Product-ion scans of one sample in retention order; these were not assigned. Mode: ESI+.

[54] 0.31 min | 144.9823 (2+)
**trace [below 10%]** 54.810 58.935 86.363 92.407 96.223 103.957 121.782 154.883 159.064
**minor [10-30%]** 86.097 128.108 144.982
**major [30-70%]** 62.930
**dominant [above 70% of base peak]** 121.966

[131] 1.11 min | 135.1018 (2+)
**minor [10-30%]** 75.546 78.806 78.813 82.401 82.438 82.460 86.137 86.198 94.522 94.532
**major [30-70%]** 64.411 75.496 78.866
**dominant [above 70% of base peak]** 73.066

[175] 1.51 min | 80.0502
**trace [below 10%]** 53.040
**dominant [above 70% of base peak]** 80.050

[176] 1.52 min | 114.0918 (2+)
**trace [below 10%]** 55.055 69.071 75.268 75.273 78.576 78.649 78.706 78.769 79.055 86.097 88.192 96.081 97.065
**dominant [above 70% of base peak]** 114.092

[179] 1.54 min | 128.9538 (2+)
**trace [below 10%]** 77.945 78.765 78.909 78.963 82.361 82.457 86.147 86.249 86.280 86.357 90.375 107.885
**minor [10-30%]** 62.983
**dominant [above 70% of base peak]** 128.954

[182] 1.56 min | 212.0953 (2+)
**trace [below 10%]** 58.066 72.081 78.834 78.840 86.185 88.076 90.092 94.588 96.229 123.011 132.182 154.173 168.069
**dominant [above 70% of base peak]** 212.095

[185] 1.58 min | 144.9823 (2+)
**trace [below 10%]** 75.492 75.544 78.808 78.864 78.925 78.930 86.196 96.231 103.956 128.108 154.202
**minor [10-30%]** 144.982
**major [30-70%]** 62.930
**dominant [above 70% of base peak]** 121.966

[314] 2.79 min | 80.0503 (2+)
**trace [below 10%]** 53.039
**dominant [above 70% of base peak]** 80.050

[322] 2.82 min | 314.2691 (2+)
**trace [below 10%]** 55.055 69.071 79.055 93.071 121.102 243.210
**minor [10-30%]** 67.055 81.071 95.086 109.102 123.117 261.221 297.243
**dominant [above 70% of base peak]** 279.232

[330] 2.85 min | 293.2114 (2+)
**trace [below 10%]** 55.055 67.055 79.055 81.071 91.055 93.070 95.050 95.086 105.070 107.086 121.065
**minor [10-30%]** 219.175 275.201
**dominant [above 70% of base peak]** 293.211

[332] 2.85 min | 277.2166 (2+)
**trace [below 10%]** 55.055 95.050 105.070
**minor [10-30%]** 67.055 79.055 81.071 91.055 93.070 95.086 107.086 121.101 135.117 149.133
**dominant [above 70% of base peak]** 277.216

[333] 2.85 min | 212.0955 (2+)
**trace [below 10%]** 58.066 72.082 78.502 86.368 88.077 90.092 96.231 99.767 107.885 121.792 123.012 131.518 153.399
**dominant [above 70% of base peak]** 212.095

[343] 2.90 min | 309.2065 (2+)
**minor [10-30%]** 55.055 67.055 79.055 81.071 83.050 91.055 93.070 105.070 109.065 133.101 273.185 277.217 309.205
**dominant [above 70% of base peak]** 291.195

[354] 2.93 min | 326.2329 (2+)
**minor [10-30%]** 55.055 67.055 79.055 81.071 88.076 91.055 109.102 133.102 151.111 191.142 273.184 309.206
**major [30-70%]** 83.050
**dominant [above 70% of base peak]** 291.196

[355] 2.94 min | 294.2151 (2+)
**trace [below 10%]** 55.055 67.055 79.055 80.058 81.070 91.055 93.071 95.050 95.086 105.071 277.144
**minor [10-30%]** 220.178 276.204
**dominant [above 70% of base peak]** 294.214

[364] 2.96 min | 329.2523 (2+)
**minor [10-30%]** 95.086 105.071 275.201 329.250
**major [30-70%]** 55.055 67.055 79.055 81.071 91.055 93.071 293.214 311.207
**dominant [above 70% of base peak]** 276.204 294.214

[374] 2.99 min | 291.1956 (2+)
**trace [below 10%]** 55.055 67.055 93.070 95.050 105.070 109.065 119.086 135.081 217.159
**minor [10-30%]** 79.055 81.071 91.055 273.185
**dominant [above 70% of base peak]** 291.195

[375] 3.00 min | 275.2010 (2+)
**trace [below 10%]** 67.055 81.070 93.070 119.086 133.101 145.101 147.117 159.117 219.174 257.190
**minor [10-30%]** 79.055 91.055 105.070
**dominant [above 70% of base peak]** 275.200

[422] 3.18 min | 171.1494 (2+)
**trace [below 10%]** 70.610 77.944 83.086 107.880 125.108 127.988 131.565 153.460 159.069
**minor [10-30%]** 55.055
**major [30-70%]** 72.045 89.072
**dominant [above 70% of base peak]** 171.149

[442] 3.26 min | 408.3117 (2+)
**trace [below 10%]** 133.102
**minor [10-30%]** 81.070 86.097 91.055 93.071 105.070 119.086 145.101
**major [30-70%]** 309.257 337.252
**dominant [above 70% of base peak]** 355.263 373.273 391.284 408.312

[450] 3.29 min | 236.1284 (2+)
**trace [below 10%]** 58.066 71.050 77.916 79.055 93.070 190.123 236.128
**minor [10-30%]** 86.097 87.100 103.055
**dominant [above 70% of base peak]** 120.081 166.086

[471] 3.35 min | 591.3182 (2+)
**trace [below 10%]** 164.071 196.099 210.115 223.123 224.131 225.139 239.154 269.128 466.234 467.241
**minor [10-30%]** 136.076 211.123
**dominant [above 70% of base peak]** 343.165 591.318

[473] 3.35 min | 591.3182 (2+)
**trace [below 10%]** 120.081 196.099 210.115 223.123 224.131 225.139 239.154 269.129 466.233 467.240
**minor [10-30%]** 136.076 211.123
**dominant [above 70% of base peak]** 343.165 591.318

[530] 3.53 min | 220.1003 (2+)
**trace [below 10%]** 78.361 81.881 85.512 85.688
**minor [10-30%]** 56.050 61.011 71.050 126.092 133.032 174.095 220.099
**major [30-70%]** 104.053 172.097
**dominant [above 70% of base peak]** 150.058

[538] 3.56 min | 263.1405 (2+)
**trace [below 10%]** 91.055 93.070 150.058 215.139 217.136
**minor [10-30%]** 56.050 61.012 103.055
**major [30-70%]** 70.066 86.097 104.053 263.140
**dominant [above 70% of base peak]** 116.071 120.081

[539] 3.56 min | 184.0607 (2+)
**trace [below 10%]** 65.039 92.050 96.230 110.061 120.045 138.055
**major [30-70%]** 148.039 184.061
**dominant [above 70% of base peak]** 166.050

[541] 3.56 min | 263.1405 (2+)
**trace [below 10%]** 93.071 132.102 150.059 215.139 217.137
**minor [10-30%]** 56.050 61.012 103.055
**major [30-70%]** 70.066 86.097 104.053 263.140
**dominant [above 70% of base peak]** 116.071 120.081

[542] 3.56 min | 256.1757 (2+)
**trace [below 10%]** 78.584 78.614 82.151 85.833 85.877 107.071 147.213 151.097 167.086 177.112 195.123
**major [30-70%]** 89.060 133.086
**dominant [above 70% of base peak]** 239.149

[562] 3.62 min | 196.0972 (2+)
**trace [below 10%]** 78.428 85.706 107.050 118.033 134.090
**minor [10-30%]** 89.060 90.064 119.050 147.044 196.096
**major [30-70%]** 91.055 137.060 179.070
**dominant [above 70% of base peak]** 136.076

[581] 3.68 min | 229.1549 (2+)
**trace [below 10%]** 69.071
**minor [10-30%]** 70.066 229.155
**major [30-70%]** 86.097
**dominant [above 70% of base peak]** 116.071

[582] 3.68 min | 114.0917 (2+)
**trace [below 10%]** 55.055 68.050 69.071 72.082 79.055 85.547 96.081 97.065
**dominant [above 70% of base peak]** 114.092

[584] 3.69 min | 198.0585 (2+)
**trace [below 10%]** 77.832 77.872 85.112 98.020 107.882 141.024 150.055 151.063 180.048
**minor [10-30%]** 80.050
**major [30-70%]** 109.053 198.058
**dominant [above 70% of base peak]** 108.045 156.048

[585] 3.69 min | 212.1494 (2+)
**trace [below 10%]** 70.699 72.081 90.092 96.230 107.071 123.011 151.097 153.481 168.069 177.112
**minor [10-30%]** 58.066
**major [30-70%]** 89.060 133.086
**dominant [above 70% of base peak]** 195.123

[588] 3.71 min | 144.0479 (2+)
**trace [below 10%]** 84.045 99.027 112.022 114.037
**minor [10-30%]** 113.030 126.037
**dominant [above 70% of base peak]** 144.048

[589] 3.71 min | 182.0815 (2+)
**trace [below 10%]** 91.055 95.050 95.061 119.049 123.044 132.314 150.056
**minor [10-30%]** 80.050 136.076 140.070 164.071 165.055
**dominant [above 70% of base peak]** 108.045 182.081

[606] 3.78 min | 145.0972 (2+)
**trace [below 10%]** 72.355 78.673 78.792 78.816 82.212 86.035 86.117 107.881 114.034 114.055 154.287
**minor [10-30%]** 70.066 145.098
**dominant [above 70% of base peak]** 88.076

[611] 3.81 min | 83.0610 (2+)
**trace [below 10%]** 59.876 74.479 77.827 77.856 81.245 81.354 84.947 84.996 85.098 89.065 89.072 89.141 93.362
**dominant [above 70% of base peak]** 83.061

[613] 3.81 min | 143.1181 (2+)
**trace [below 10%]** 75.128 75.133 78.428 78.433 81.956 85.716 94.083 96.228 98.725 153.431
**minor [10-30%]** 55.055 83.086
**major [30-70%]** 61.040
**dominant [above 70% of base peak]** 143.118

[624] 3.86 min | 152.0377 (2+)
**trace [below 10%]** 82.066 92.050 111.044 121.040 134.060
**minor [10-30%]** 65.039 93.034
**dominant [above 70% of base peak]** 110.060

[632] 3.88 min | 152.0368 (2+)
**trace [below 10%]** 82.066 92.050 111.044 121.039 134.060
**minor [10-30%]** 65.039 93.034
**dominant [above 70% of base peak]** 110.060

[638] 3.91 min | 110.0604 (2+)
**trace [below 10%]** 67.043 82.066 82.143 92.050 93.034 93.058 121.040
**minor [10-30%]** 65.039
**dominant [above 70% of base peak]** 110.061

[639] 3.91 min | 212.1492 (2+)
**trace [below 10%]** 58.066 72.082 77.940 77.970 85.370 90.092 107.071 107.877 123.011 151.097 177.113
**major [30-70%]** 89.060 133.086
**dominant [above 70% of base peak]** 195.123

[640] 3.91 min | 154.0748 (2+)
**trace [below 10%]** 65.039 66.043 67.046 92.050 93.034 94.038 94.057 111.044 113.050 136.076
**minor [10-30%]** 110.060 111.064 112.066
**dominant [above 70% of base peak]** 154.076

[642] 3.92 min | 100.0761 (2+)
**trace [below 10%]** 55.055 57.071 70.066 72.082 82.066 83.086
**minor [10-30%]** 56.050
**dominant [above 70% of base peak]** 100.076

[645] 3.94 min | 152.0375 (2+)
**trace [below 10%]** 82.066 92.050 111.044 134.060
**minor [10-30%]** 65.039 93.034
**dominant [above 70% of base peak]** 110.060

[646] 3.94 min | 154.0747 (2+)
**trace [below 10%]** 65.039 66.042 67.046 82.066 92.050 93.034 94.037 95.039 113.050 136.076
**minor [10-30%]** 110.060 111.064 112.066
**dominant [above 70% of base peak]** 154.076

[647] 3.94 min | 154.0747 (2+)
**trace [below 10%]** 65.039 66.043 82.066 92.050 93.034 95.039 111.045 113.050 136.076 137.060
**minor [10-30%]** 110.060 111.064 112.066
**dominant [above 70% of base peak]** 154.076

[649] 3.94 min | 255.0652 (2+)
**trace [below 10%]** 65.039 78.524 82.049 86.363 91.055 104.071 119.049 128.062 137.023 152.062 153.070 181.065 199.075
**dominant [above 70% of base peak]** 255.065

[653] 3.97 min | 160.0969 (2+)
**trace [below 10%]** 72.077 72.082 81.711 81.736 85.464 85.526 89.549 107.875 114.092 117.058 132.081
**minor [10-30%]** 71.050 115.055
**dominant [above 70% of base peak]** 90.056

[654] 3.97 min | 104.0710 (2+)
**minor [10-30%]** 58.066 58.937 74.729 78.014 78.020 81.526 85.107 85.156 85.207 85.275 86.061 107.881 121.789
**dominant [above 70% of base peak]** 104.071

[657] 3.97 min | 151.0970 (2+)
**trace [below 10%]** 72.016 75.164 78.417 78.468 79.055 81.939 81.994 81.999 107.071 109.052 133.086 151.098
**minor [10-30%]** 110.060
**dominant [above 70% of base peak]** 89.060

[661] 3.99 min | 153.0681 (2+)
**trace [below 10%]** 65.039 82.066 83.069 92.050 93.034 93.053 112.048 135.063
**minor [10-30%]** 66.043 94.037
**major [30-70%]** 110.061
**dominant [above 70% of base peak]** 111.064

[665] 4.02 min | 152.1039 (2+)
**trace [below 10%]** 82.066 92.050 111.045 121.040 134.060
**minor [10-30%]** 65.039 93.034
**dominant [above 70% of base peak]** 110.061

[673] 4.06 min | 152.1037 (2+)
**trace [below 10%]** 82.066 92.050 109.053 111.045 121.040 134.060
**minor [10-30%]** 65.039 93.034
**dominant [above 70% of base peak]** 110.060

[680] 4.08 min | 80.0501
**trace [below 10%]** 53.039
**dominant [above 70% of base peak]** 80.050

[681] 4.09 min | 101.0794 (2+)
**trace [below 10%]** 56.050 56.058 57.054 73.085 77.942 83.069
**dominant [above 70% of base peak]** 101.080

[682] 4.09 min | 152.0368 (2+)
**trace [below 10%]** 82.066 92.050 109.053 111.044 121.040 134.060
**minor [10-30%]** 65.039 93.034
**dominant [above 70% of base peak]** 110.060

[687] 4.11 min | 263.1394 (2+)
**trace [below 10%]** 56.050 72.518 78.898 78.962 86.097 91.055 93.070 104.053 174.058
**minor [10-30%]** 103.055
**major [30-70%]** 70.066 263.139
**dominant [above 70% of base peak]** 116.071 120.081

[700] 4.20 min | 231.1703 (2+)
**trace [below 10%]** 57.058 69.071 70.066 87.101 114.092 117.074 118.086 132.102 142.086 185.165
**minor [10-30%]** 55.055 231.170
**major [30-70%]** 86.097
**dominant [above 70% of base peak]** 72.082

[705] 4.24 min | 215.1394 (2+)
**trace [below 10%]** 54.127 58.936 78.349 81.034 81.894 85.657 86.097 86.363 128.107
**minor [10-30%]** 55.055 70.066 215.139
**major [30-70%]** 72.082
**dominant [above 70% of base peak]** 116.071

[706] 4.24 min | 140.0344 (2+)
**trace [below 10%]** 66.034 77.840 77.888 77.893 78.035 85.074 89.165 93.525 94.029 96.223 97.914 122.024 122.035
**dominant [above 70% of base peak]** 140.034

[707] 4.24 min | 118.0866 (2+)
**trace [below 10%]** 77.782 77.811 77.949 81.142 84.873 84.883 84.935 97.024 107.886
**minor [10-30%]** 118.086
**major [30-70%]** 72.082 76.077 100.076
**dominant [above 70% of base peak]** 58.066

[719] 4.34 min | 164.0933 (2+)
**trace [below 10%]** 71.061 79.035 86.364 100.025 118.035 120.043 121.051 122.059 123.066 136.076 138.559 149.070 162.078
**dominant [above 70% of base peak]** 164.093

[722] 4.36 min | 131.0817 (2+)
**trace [below 10%]** 70.030 86.367 114.055
**minor [10-30%]** 70.066 131.082
**dominant [above 70% of base peak]** 88.076

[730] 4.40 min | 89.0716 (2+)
**trace [below 10%]** 72.082
**minor [10-30%]** 89.072
**dominant [above 70% of base peak]** 72.045

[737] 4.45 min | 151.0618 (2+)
**trace [below 10%]** 81.045 97.040 108.056 124.051 136.038
**minor [10-30%]** 89.060
**dominant [above 70% of base peak]** 151.062

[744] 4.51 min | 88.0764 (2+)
**trace [below 10%]** 64.077 70.693 72.431 72.435 75.465 75.692 77.938 78.781 78.867 82.411 86.361 107.876
**minor [10-30%]** 70.066
**dominant [above 70% of base peak]** 88.076

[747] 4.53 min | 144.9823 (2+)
**trace [below 10%]** 72.181 78.565 78.590 82.117 85.869 86.372 99.045 99.064 103.956 121.798 154.623
**minor [10-30%]** 144.982
**major [30-70%]** 62.930
**dominant [above 70% of base peak]** 121.966

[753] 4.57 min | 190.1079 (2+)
**trace [below 10%]** 55.019 137.060 144.101 155.071 162.055 190.106
**minor [10-30%]** 56.050 71.050 74.061 102.056 172.075 173.081
**major [30-70%]** 120.066
**dominant [above 70% of base peak]** 130.065

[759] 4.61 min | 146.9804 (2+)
**trace [below 10%]** 71.971 74.994 81.855 85.564 85.601 85.716 89.723 94.081 98.687 103.545 105.955 146.981
**major [30-70%]** 64.928
**dominant [above 70% of base peak]** 123.965

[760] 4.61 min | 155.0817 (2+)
**trace [below 10%]** 67.055 81.070 82.066 98.985 108.069 110.060 127.076
**minor [10-30%]** 95.050 95.061 96.064 109.076 125.071
**major [30-70%]** 137.071
**dominant [above 70% of base peak]** 155.082

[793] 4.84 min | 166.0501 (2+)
**trace [below 10%]** 68.050 70.066 103.055 166.050
**minor [10-30%]** 120.081
**major [30-70%]** 96.045
**dominant [above 70% of base peak]** 124.040

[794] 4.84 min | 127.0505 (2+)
**trace [below 10%]** 54.035 56.050 78.536 78.637 81.957 81.967 82.029 84.045 86.365 109.040 109.076 110.061
**minor [10-30%]** 110.024
**dominant [above 70% of base peak]** 127.050

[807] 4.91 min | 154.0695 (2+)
**trace [below 10%]** 68.050 83.061
**minor [10-30%]** 112.087 136.087 154.069
**dominant [above 70% of base peak]** 95.061

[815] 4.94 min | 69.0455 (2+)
**dominant [above 70% of base peak]** 69.046

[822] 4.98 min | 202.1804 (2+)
**trace [below 10%]** 57.071 58.066 62.061 70.698 78.337 81.855 84.082 85.066 85.621 86.097 86.365 107.881
**minor [10-30%]** 102.092
**dominant [above 70% of base peak]** 202.180

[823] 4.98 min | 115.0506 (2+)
**trace [below 10%]** 61.041 72.273 77.940 78.634 86.364 107.883 132.259 132.270
**minor [10-30%]** 70.030 72.045 98.024
**major [30-70%]** 55.019 73.041
**dominant [above 70% of base peak]** 115.051

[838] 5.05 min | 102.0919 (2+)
**trace [below 10%]** 58.066 78.430 78.502 78.508 78.525 82.056 85.698 85.809
**minor [10-30%]** 57.034 57.071 67.055
**major [30-70%]** 85.065
**dominant [above 70% of base peak]** 84.081 102.092

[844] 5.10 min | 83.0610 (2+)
**trace [below 10%]** 64.413 66.726 72.428 75.613 77.938 78.859 78.864 78.907 86.360 90.249 96.224
**minor [10-30%]** 78.811 78.835
**dominant [above 70% of base peak]** 83.061

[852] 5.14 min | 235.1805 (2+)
**trace [below 10%]** 58.066
**major [30-70%]** 235.181
**dominant [above 70% of base peak]** 86.097

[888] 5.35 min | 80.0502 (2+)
**trace [below 10%]** 53.039
**dominant [above 70% of base peak]** 80.050

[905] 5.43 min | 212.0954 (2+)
**trace [below 10%]** 58.066 59.050 70.066 72.082 88.076 90.092 123.011 166.099 168.069 194.082 195.076
**dominant [above 70% of base peak]** 212.095

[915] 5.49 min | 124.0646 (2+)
**trace [below 10%]** 53.040
**major [30-70%]** 78.035 96.045
**dominant [above 70% of base peak]** 80.050

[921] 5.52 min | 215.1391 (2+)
**trace [below 10%]** 55.055 57.058
**minor [10-30%]** 70.066 215.139
**major [30-70%]** 72.082
**dominant [above 70% of base peak]** 116.071

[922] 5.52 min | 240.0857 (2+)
**trace [below 10%]** 78.558 78.617 78.690 94.066 96.229 106.065 111.044 122.061 138.055 148.076
**minor [10-30%]** 123.068 150.055 194.081
**dominant [above 70% of base peak]** 240.087

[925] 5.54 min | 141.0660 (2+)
**trace [below 10%]** 55.019 70.029 82.029 82.053 96.045 100.040 109.029 111.056
**minor [10-30%]** 81.045 95.061 99.056 123.055
**dominant [above 70% of base peak]** 124.040 141.066

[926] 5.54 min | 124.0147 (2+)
**trace [below 10%]** 53.039
**major [30-70%]** 78.035 96.045
**dominant [above 70% of base peak]** 80.050

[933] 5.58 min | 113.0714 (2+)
**trace [below 10%]** 70.029 77.907 82.053 96.009
**minor [10-30%]** 68.050
**major [30-70%]** 113.071
**dominant [above 70% of base peak]** 95.061

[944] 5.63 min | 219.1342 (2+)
**trace [below 10%]** 54.121 64.409 77.932 77.968 85.162 85.282 132.546
**minor [10-30%]** 72.082 201.123
**major [30-70%]** 132.102 173.129 219.134
**dominant [above 70% of base peak]** 60.045 86.097

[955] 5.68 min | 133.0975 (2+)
**minor [10-30%]** 78.593 78.652 78.658 78.675 85.967 86.013 154.340
**major [30-70%]** 55.055 72.082 73.040 77.937 98.061
**dominant [above 70% of base peak]** 73.066 115.087

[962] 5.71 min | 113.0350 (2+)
**trace [below 10%]** 68.050 75.073 78.306 95.025 96.223 108.872
**minor [10-30%]** 96.009
**major [30-70%]** 70.030
**dominant [above 70% of base peak]** 95.061 113.035

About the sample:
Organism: Homo sapiens
Mass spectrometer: Thermo Q Exactive HF hybrid Orbitrap
Study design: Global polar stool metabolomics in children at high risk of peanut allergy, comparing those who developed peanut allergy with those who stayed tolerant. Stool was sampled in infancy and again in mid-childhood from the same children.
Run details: time: infancy; material: feces; clinical group: not peanut allergic (tolerant); allergic infant: Tolerant infant; chromatography: HILIC; SeQuant ZIC-pHILIC (150 x 2.1 mm,5um)
Study: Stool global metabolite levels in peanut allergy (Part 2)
